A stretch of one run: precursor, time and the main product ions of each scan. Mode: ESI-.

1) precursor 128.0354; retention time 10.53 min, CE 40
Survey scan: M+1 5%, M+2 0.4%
[(50.641,2%), (53.272,3%), (57.627,3%), (65.202,3%), (67.366,3%), (85.275,3%), (128.036,100%)]

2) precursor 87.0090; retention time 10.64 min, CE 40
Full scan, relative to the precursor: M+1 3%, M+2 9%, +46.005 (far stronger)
[(51.250,7%), (58.180,10%), (63.977,10%), (64.947,9%), (74.201,11%), (87.009,100%)]

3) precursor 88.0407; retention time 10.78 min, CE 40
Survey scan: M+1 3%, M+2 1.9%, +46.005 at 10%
[(71.014,10%), (88.041,100%)]

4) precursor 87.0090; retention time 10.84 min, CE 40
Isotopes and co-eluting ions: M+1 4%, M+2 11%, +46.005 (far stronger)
[(77.404,8%), (87.009,100%)]

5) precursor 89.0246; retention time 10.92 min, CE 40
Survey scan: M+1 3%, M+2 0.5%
[(57.306,2%), (62.364,2%), (70.918,2%), (89.025,100%)]

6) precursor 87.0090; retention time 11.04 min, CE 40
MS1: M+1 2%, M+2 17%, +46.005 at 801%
[(50.007,9%), (67.007,10%), (74.924,10%), (87.009,100%)]

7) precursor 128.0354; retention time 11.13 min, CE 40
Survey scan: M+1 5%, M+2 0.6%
[(96.688,3%), (128.035,100%)]

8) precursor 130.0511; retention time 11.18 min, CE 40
[(54.928,62%), (56.943,81%), (85.066,100%)]

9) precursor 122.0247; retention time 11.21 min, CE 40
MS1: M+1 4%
[(78.035,100%), (122.025,30%)]

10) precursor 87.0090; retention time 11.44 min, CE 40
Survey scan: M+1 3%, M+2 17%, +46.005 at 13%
[(53.051,9%), (87.009,100%)]

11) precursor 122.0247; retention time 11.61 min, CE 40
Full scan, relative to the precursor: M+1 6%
[(78.035,100%), (122.025,51%)]

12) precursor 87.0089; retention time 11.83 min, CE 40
[(53.785,8%), (66.386,8%), (84.939,9%), (87.009,100%)]

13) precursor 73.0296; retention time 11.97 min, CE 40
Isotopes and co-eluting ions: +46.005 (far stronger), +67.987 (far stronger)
[(61.538,9%), (73.029,100%)]

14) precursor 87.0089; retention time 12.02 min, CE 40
[(56.161,11%), (87.009,100%)]

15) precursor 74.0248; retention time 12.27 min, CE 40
[(57.993,7%), (74.025,100%)]

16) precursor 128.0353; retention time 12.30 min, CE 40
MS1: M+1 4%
[(52.050,2%), (53.942,2%), (59.014,3%), (87.121,3%), (128.035,100%)]

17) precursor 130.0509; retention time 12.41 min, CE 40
[(55.898,87%), (75.940,80%), (85.908,96%), (109.877,100%)]

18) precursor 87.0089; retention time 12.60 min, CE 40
[(50.821,18%), (62.643,19%), (87.009,100%)]

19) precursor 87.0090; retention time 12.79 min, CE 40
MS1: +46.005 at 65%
[(53.211,14%), (54.986,11%), (56.464,12%), (69.545,15%), (73.416,13%), (87.009,100%)]

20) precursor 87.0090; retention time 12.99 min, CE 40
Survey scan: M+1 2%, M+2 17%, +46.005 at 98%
[(72.094,11%), (73.978,13%), (78.804,12%), (82.145,11%), (87.009,100%)]

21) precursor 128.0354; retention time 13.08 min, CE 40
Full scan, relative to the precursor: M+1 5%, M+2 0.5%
[(54.148,3%), (59.167,3%), (61.722,3%), (69.375,3%), (128.035,100%)]

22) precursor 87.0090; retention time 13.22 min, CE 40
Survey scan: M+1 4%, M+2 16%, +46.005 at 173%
[(69.163,10%), (85.332,9%), (87.009,100%)]

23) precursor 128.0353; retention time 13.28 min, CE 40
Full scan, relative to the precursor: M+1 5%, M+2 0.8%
[(63.055,3%), (78.023,3%), (128.035,100%)]

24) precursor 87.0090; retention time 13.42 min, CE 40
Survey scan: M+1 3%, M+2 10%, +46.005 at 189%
[(53.825,11%), (64.694,10%), (79.463,11%), (87.009,100%)]

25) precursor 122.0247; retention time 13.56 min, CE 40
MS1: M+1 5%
[(78.035,100%), (122.025,39%)]

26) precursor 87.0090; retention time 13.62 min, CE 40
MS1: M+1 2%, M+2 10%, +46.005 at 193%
[(53.073,8%), (77.037,8%), (82.066,9%), (87.009,100%)]

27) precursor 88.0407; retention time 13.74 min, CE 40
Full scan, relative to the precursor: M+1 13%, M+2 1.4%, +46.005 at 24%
[(59.014,3%), (71.014,12%), (73.894,2%), (88.041,100%)]

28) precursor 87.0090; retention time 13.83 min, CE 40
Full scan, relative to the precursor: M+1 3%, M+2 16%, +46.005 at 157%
[(57.208,11%), (73.290,12%), (87.009,100%)]

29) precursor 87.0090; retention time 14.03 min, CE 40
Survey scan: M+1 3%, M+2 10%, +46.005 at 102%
[(51.258,10%), (55.445,9%), (61.102,11%), (62.992,10%), (64.544,10%), (70.679,12%), (75.407,11%), (87.009,100%)]

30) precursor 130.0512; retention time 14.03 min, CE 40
[(51.667,43%), (52.785,45%), (68.987,52%), (84.856,56%), (85.066,100%)]

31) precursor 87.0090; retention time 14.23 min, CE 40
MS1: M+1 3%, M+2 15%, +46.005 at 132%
[(87.009,100%)]

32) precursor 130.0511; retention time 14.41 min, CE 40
[(59.112,84%), (68.318,85%), (75.466,96%), (78.624,82%), (85.066,92%), (101.665,100%)]

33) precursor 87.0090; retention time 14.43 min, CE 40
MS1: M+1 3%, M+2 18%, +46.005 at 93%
[(52.457,9%), (87.009,100%)]

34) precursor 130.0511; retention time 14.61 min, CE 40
[(50.279,98%), (51.711,95%), (52.042,100%)]

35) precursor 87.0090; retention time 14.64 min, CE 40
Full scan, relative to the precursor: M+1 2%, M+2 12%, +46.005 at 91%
[(51.309,11%), (54.142,9%), (74.660,10%), (80.047,11%), (82.871,12%), (87.009,100%)]

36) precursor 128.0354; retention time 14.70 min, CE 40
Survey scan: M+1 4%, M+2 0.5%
[(60.147,2%), (61.787,2%), (87.287,3%), (103.729,2%), (112.475,2%), (128.035,100%)]

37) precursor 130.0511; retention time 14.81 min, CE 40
[(50.776,54%), (62.413,53%), (65.713,62%), (69.604,58%), (85.066,100%)]

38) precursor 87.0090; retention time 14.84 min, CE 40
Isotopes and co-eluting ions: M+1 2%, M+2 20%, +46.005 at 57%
[(53.977,9%), (61.950,9%), (87.009,100%)]

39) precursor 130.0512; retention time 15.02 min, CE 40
[(53.674,57%), (56.109,78%), (61.579,76%), (65.080,71%), (66.656,63%), (84.641,64%), (85.066,100%), (111.678,71%)]

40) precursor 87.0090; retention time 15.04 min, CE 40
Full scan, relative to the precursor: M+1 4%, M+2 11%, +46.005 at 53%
[(52.628,12%), (54.401,10%), (56.131,11%), (80.860,14%), (83.600,12%), (87.009,100%)]

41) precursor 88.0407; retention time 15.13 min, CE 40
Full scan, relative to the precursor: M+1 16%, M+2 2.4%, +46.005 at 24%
[(59.014,3%), (60.035,2%), (71.014,13%), (88.041,100%)]

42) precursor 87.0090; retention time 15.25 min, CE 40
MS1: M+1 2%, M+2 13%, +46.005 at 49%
[(60.147,10%), (70.199,13%), (71.978,11%), (87.009,100%)]

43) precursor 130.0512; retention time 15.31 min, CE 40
[(51.590,52%), (53.149,54%), (61.483,53%), (69.489,57%), (79.684,57%), (85.066,100%), (92.864,55%)]

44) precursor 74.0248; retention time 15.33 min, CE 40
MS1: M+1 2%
[(51.317,1%), (53.545,1%), (53.646,1%), (57.993,7%), (68.586,1%), (74.025,100%)]

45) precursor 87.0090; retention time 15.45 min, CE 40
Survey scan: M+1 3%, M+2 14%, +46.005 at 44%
[(59.967,8%), (70.468,8%), (87.009,100%)]

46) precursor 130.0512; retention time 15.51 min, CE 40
[(74.215,78%), (79.617,73%), (85.066,100%), (91.726,61%), (94.173,60%), (104.584,70%), (108.807,66%)]

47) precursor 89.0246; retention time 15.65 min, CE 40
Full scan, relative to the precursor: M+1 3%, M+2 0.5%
[(71.014,3%), (89.025,100%)]

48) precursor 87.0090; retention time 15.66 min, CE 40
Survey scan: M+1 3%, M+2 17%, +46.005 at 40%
[(52.435,8%), (87.009,100%)]

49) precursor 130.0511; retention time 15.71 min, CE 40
[(85.066,99%), (95.373,100%), (96.342,97%), (104.871,97%)]

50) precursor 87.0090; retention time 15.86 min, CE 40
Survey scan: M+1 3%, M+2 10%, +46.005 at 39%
[(50.466,8%), (79.703,9%), (87.009,100%)]

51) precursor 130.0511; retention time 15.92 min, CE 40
[(50.970,90%), (51.667,76%), (57.278,100%)]

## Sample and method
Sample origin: Mus musculus
MS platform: Thermo Q Exactive Orbitrap
Study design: Untargeted metabolomics of mouse tumor antigen-specific OT-1 T cells with chronic ATF4 expression, comparing two genotypes with four biological replicates each. The study examines how sustained ATF4 activity alters T cell mitochondrial and TCA cycle metabolism.
Material: T cells
Extract: 80% methanol
This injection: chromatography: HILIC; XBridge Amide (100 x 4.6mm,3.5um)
